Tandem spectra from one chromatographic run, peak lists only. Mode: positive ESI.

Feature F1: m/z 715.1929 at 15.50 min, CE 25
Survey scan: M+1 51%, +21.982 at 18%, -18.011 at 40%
121.0278 85
256.1465 11
316.8336 12
376.3796 16
408.8752 13
554.0477 10
592.3130 14
697.1859 100
698.1860 34

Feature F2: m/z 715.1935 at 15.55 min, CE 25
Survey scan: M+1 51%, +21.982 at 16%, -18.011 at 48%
107.1001 12
121.0279 100
302.9211 16
357.3241 12
455.8096 13
502.2153 14
557.9869 12
614.5575 13
658.0134 12
697.1826 90

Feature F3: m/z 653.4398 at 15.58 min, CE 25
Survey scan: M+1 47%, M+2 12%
119.0851 100
120.0884 5
130.9551 3
143.0380 3
192.1515 3
245.1236 3
303.7917 3
365.1659 3
462.7386 4
560.9519 3
653.4410 14

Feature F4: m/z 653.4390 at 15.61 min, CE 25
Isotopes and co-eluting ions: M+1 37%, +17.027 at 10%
113.9958 2
119.0852 100
120.0871 2
182.7824 2
212.9082 2
264.2737 2
272.1316 2
393.9299 2
573.4256 2
653.4383 17

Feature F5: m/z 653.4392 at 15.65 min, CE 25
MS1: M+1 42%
119.0850 100
119.1559 2
120.0881 3
133.0639 2
144.9308 1
153.1209 2
167.2147 1
243.1149 1
268.1064 2
298.2228 2
358.2976 1
359.9522 1
399.7816 2
611.0603 1
653.4391 17

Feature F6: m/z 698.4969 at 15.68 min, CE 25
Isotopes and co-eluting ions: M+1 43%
115.1237 13
119.0851 100
121.0278 74
158.0342 13
223.8422 15
277.0640 13
280.9615 14
330.9379 14
429.6692 12
447.7003 13
653.4459 23

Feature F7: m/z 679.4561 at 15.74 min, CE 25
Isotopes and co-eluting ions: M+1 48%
119.0851 100
133.0641 21
228.0370 4
262.0578 4
402.1263 4
437.0853 4
468.8488 4
539.5825 5
574.0313 5
587.6954 4
596.9686 5
655.5632 6
679.4563 15

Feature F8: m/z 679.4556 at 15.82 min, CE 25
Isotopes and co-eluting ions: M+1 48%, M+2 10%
100.0177 2
116.9701 2
119.0852 100
133.0644 23
176.8423 2
182.1032 2
242.8654 2
393.2346 1
423.1055 2
450.6622 1
570.0235 2
630.0981 2
679.4553 15

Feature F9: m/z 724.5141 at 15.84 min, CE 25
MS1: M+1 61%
119.0851 100
133.0641 22
233.9873 13
267.9077 11
291.9461 15
298.2799 13
302.7515 14
341.7905 11
415.2611 12
418.9920 13
499.3876 12
504.2103 17
567.6556 13
679.4631 27
687.3839 14

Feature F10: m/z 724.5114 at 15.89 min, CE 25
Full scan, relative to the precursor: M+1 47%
119.0849 100
133.0643 23
160.1294 15
161.0083 13
211.0054 18
230.9203 16
233.2195 19
590.0236 17
639.6518 15
679.4605 26

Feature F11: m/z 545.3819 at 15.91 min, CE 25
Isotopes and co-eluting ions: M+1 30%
134.9086 100
243.8009 81
491.5404 95
542.6408 76

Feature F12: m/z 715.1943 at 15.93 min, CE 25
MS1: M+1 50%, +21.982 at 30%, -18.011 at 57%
109.0961 10
117.8912 13
121.0280 100
146.1606 11
163.9360 11
252.1840 12
351.8936 12
421.1849 11
564.8756 14
639.4283 14
697.1853 95
698.1853 18

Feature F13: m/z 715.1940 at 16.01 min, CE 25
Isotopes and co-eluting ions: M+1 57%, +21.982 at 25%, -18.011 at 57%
121.0280 100
129.0630 8
153.8610 10
235.0617 11
249.0218 11
285.8905 10
335.9524 10
484.4650 11
499.3133 13
697.1846 79
698.1798 23

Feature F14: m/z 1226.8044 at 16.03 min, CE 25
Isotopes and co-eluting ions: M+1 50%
150.1126 18
186.1793 22
259.1683 100
288.9752 19
294.8858 23
629.4750 21
845.8612 18
1062.9919 21
1106.6183 25
1129.8738 37

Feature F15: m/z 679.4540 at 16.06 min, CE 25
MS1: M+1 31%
119.0850 100
120.1601 10
133.0643 21
143.9790 12
201.9180 12
236.8166 11
245.7309 10
245.7455 10
388.7867 10
391.3813 11
396.6998 11
412.0012 15
435.8063 12
504.3709 11
567.3346 13
616.7633 15
623.3875 16
630.6444 13
679.4470 54

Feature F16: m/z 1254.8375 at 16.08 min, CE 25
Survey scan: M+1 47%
181.0710 38
193.7693 35
232.8029 34
259.1683 100
400.9600 38
424.8513 38
810.7538 38
814.3495 37
995.5477 40
1044.0405 43
1129.8821 81
1139.2582 42

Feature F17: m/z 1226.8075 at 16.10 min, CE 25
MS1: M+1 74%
132.1725 15
179.8221 22
185.9172 19
219.8300 24
242.8999 22
243.0658 17
259.1685 100
358.6860 18
402.3580 18
447.2565 18
812.4421 20
1024.1301 19
1129.8978 37
1187.3849 20

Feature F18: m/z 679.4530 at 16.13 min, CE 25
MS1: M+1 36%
113.8413 14
119.0850 100
133.0640 16
337.0579 18
404.1423 18
441.1987 20
623.3951 21
679.4515 38

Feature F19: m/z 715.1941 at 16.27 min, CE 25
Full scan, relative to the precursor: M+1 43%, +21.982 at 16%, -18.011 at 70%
121.0277 100
142.0138 15
143.9566 14
365.2511 15
424.9535 17
492.7603 19
567.8723 17
652.3058 15
697.1870 87

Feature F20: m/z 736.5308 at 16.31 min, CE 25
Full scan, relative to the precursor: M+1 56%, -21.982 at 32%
101.1212 5
198.0388 5
282.1239 6
285.1096 5
290.2837 5
310.9459 7
419.7097 6
514.3229 6
519.1832 5
736.5328 100

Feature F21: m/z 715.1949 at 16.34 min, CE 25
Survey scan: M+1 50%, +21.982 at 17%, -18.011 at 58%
121.0279 100
192.9382 12
237.9597 13
262.2532 26
271.0028 12
280.2493 11
292.1893 12
308.6925 13
351.0436 14
375.2255 13
398.0631 12
427.4796 12
506.0099 14
589.0054 15
697.1790 67
698.1918 20
711.7531 13

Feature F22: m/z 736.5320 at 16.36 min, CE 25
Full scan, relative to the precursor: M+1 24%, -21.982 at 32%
141.8757 5
163.1301 6
335.0729 6
499.2582 5
566.0086 5
631.7318 5
736.5322 100

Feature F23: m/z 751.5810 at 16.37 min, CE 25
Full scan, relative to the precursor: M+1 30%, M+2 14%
100.9029 17
107.1203 18
207.9741 15
223.9320 17
242.2756 18
340.3201 70
380.0356 19
478.1376 20
493.4164 20
569.9969 21
581.6052 17
686.2094 15
751.5822 100

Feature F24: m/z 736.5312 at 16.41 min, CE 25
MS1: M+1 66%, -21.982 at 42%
189.0970 5
244.9793 5
254.1955 5
283.1485 5
294.9690 5
397.8958 5
400.3718 5
424.4283 5
425.0342 4
617.8299 5
723.4039 5
736.5309 100

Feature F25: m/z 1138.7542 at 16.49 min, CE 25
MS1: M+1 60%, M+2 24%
181.9619 58
216.9894 60
238.8106 61
297.2422 59
298.2787 68
378.7400 52
563.2275 99
621.3925 59
675.3560 100
731.4066 67
797.6310 59
956.8453 66
1129.9296 89

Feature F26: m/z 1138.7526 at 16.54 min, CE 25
211.8862 46
292.8832 64
325.7256 47
333.0737 54
339.4070 50
403.2135 48
428.2805 49
675.3451 78
713.3619 48
716.0491 48
729.2875 78
731.4081 82
787.4604 100
1007.3806 52

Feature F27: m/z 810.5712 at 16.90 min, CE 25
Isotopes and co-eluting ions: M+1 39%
107.0080 13
163.1583 13
228.2897 14
337.2720 100
396.0863 14
478.4409 10
599.5017 33
613.9697 12
617.5007 21
782.1227 11

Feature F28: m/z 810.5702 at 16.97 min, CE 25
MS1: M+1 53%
110.1292 33
165.8447 25
195.7697 27
214.8784 28
234.2019 31
249.3005 31
261.7052 27
328.8855 29
337.2723 100
360.2376 30
376.0770 27
450.8546 29
474.6578 27
486.1902 29
599.5013 92
617.5046 42
767.5178 29

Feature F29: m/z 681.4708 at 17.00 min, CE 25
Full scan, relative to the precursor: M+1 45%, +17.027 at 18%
119.0850 100
120.0877 3
145.9483 2
368.4065 2
412.0417 3
425.1462 3
434.0090 2
480.4033 2
570.4442 2
588.6196 2
605.7265 2
610.8361 2
674.9600 3
681.4698 17

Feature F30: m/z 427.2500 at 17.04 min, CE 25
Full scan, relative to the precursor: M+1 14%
116.8354 3
138.0798 3
275.8087 4
289.0584 8
336.3672 3
341.1263 4
419.1291 4
427.2502 100

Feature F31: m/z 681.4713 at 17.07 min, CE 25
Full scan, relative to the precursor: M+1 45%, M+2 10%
119.0852 100
120.0881 3
226.0807 2
247.7558 2
256.9005 2
317.1226 2
339.2146 2
346.7814 2
444.9860 2
519.7850 2
681.4686 15

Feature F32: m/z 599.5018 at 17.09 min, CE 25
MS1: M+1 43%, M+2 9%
108.0762 3
109.0996 4
138.0624 3
191.0511 4
195.2207 3
210.2576 4
276.8472 4
406.1534 3
406.1927 4
599.5022 100

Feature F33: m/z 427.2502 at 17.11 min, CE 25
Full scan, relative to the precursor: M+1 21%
105.9831 3
123.8791 3
134.1130 3
161.8784 3
185.0745 3
214.9858 5
229.0002 14
233.8215 3
265.0718 7
277.3183 4
279.0908 4
280.8087 3
284.2331 3
305.2786 3
360.8318 4
427.2507 100

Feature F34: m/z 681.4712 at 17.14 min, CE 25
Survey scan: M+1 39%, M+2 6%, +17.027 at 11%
117.8660 4
119.0851 100
120.0888 6
139.1156 4
402.0381 5
681.4745 11

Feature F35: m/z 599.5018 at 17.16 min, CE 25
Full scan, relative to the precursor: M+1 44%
125.1619 4
132.0480 5
132.1002 5
138.0156 5
172.8861 5
243.1080 5
318.3146 5
345.3528 5
404.0684 6
476.8218 4
498.8675 4
599.5014 100

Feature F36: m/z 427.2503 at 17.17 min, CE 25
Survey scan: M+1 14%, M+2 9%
157.8640 5
162.0189 5
201.8149 5
273.0641 5
289.0591 13
335.9499 6
341.1247 6
427.2507 100

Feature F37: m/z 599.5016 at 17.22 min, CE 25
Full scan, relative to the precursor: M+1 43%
180.8221 5
235.2968 5
374.8492 5
514.1959 4
522.2631 4
547.6035 5
560.6111 4
599.5026 100

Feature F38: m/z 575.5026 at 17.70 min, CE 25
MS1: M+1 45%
109.1010 6
110.1005 3
136.8886 2
256.0179 3
270.8549 3
300.6723 2
575.5026 100

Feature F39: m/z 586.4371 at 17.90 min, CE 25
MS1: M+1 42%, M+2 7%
124.0308 3
176.8140 3
182.0694 4
268.7662 3
355.0681 3
418.2521 14
474.3122 88
475.3153 19
530.3748 67
531.3796 16
586.4374 100

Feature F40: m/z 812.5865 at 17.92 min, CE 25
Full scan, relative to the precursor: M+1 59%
103.8682 16
114.9431 18
118.9189 22
122.0467 17
144.9227 17
168.0010 18
314.6757 21
316.2018 16
337.2718 75
339.2875 100
442.4946 21
519.1348 19
537.3692 21
601.5156 79
784.2192 25

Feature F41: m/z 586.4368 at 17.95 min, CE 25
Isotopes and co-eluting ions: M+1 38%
100.1247 3
108.8755 3
109.8450 4
130.0380 3
155.0839 3
252.7996 4
355.1325 4
418.2485 15
436.4441 4
458.1725 3
474.3126 94
475.3207 14
508.6591 4
530.3751 67
531.3757 15
586.4368 100

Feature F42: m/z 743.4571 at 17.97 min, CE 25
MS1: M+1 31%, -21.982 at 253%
130.9574 7
162.9949 10
322.3581 10
349.3820 11
514.9732 9
580.3582 8
650.7650 9
743.4581 100

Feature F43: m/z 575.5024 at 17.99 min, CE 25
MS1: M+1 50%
201.1707 8
234.1315 8
295.7640 8
297.7154 7
359.1366 7
430.3938 9
560.7595 8
565.3146 7
575.5022 100

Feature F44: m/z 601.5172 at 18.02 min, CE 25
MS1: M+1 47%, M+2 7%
105.8968 2
109.1009 4
110.9694 1
121.1007 4
128.1270 2
135.1164 2
230.2681 2
239.2925 2
240.0362 1
240.0480 2
265.2527 3
313.0945 2
328.9271 2
345.2128 2
434.8652 2
445.9384 2
475.1600 2
484.2587 2
501.4437 2
542.9445 2
561.0323 2
601.5179 100

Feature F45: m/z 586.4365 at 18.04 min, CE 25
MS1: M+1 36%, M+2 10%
159.7999 9
197.9898 9
249.0562 7
418.2473 14
440.6535 9
474.3122 89
475.3196 14
530.3758 56
531.3806 16
561.1193 9
580.8611 9
586.4377 100

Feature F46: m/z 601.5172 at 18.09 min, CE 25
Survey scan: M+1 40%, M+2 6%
109.1010 4
116.1274 2
121.1017 3
206.8636 3
249.0644 2
257.1234 2
263.0302 2
264.7875 2
307.6947 2
394.4257 2
523.9185 2
574.3483 2
601.5184 100

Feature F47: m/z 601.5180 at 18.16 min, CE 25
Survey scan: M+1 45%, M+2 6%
107.9777 3
121.1003 3
135.1170 3
201.2557 2
220.2612 3
263.2378 3
279.2183 2
376.0579 2
389.2007 3
404.7667 3
433.0167 2
443.2111 3
469.0181 3
601.5177 100

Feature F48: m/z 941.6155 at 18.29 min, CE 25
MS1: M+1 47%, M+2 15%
155.8802 3
208.8890 3
228.7717 3
332.8700 2
349.8739 3
380.1671 3
438.3700 2
543.4377 3
609.5458 3
685.3754 6
941.6118 100

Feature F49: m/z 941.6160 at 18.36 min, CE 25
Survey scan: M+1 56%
113.9009 2
118.8493 2
118.9053 3
269.3253 3
398.8224 3
685.3854 4
748.7377 3
837.1956 3
871.6881 3
905.1817 3
941.6135 100

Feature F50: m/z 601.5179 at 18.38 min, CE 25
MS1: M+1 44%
120.0728 5
120.0780 5
141.1767 5
148.9898 5
176.9706 5
444.8044 5
567.8840 5
576.4365 5
601.5179 100

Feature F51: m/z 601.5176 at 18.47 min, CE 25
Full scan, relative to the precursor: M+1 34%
123.1149 6
136.0688 6
149.9084 5
170.0194 5
182.8181 4
238.8345 5
355.0882 5
379.1433 6
438.8187 7
574.6132 5
601.5181 100

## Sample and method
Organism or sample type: Hevea confusa
Acquired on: Thermo LTQ XL
This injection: material: latex; method: positive mode, reversed phase C18; chromatography: Reversed phase; CERI L-column3 C18 Metal-Free column (100 x 2mm, 2µm); species: H. confusa; sample source: Latex
Title: Comprehensive lipidomic analysis of six Hevea species and varieties related to latex biosynthesis
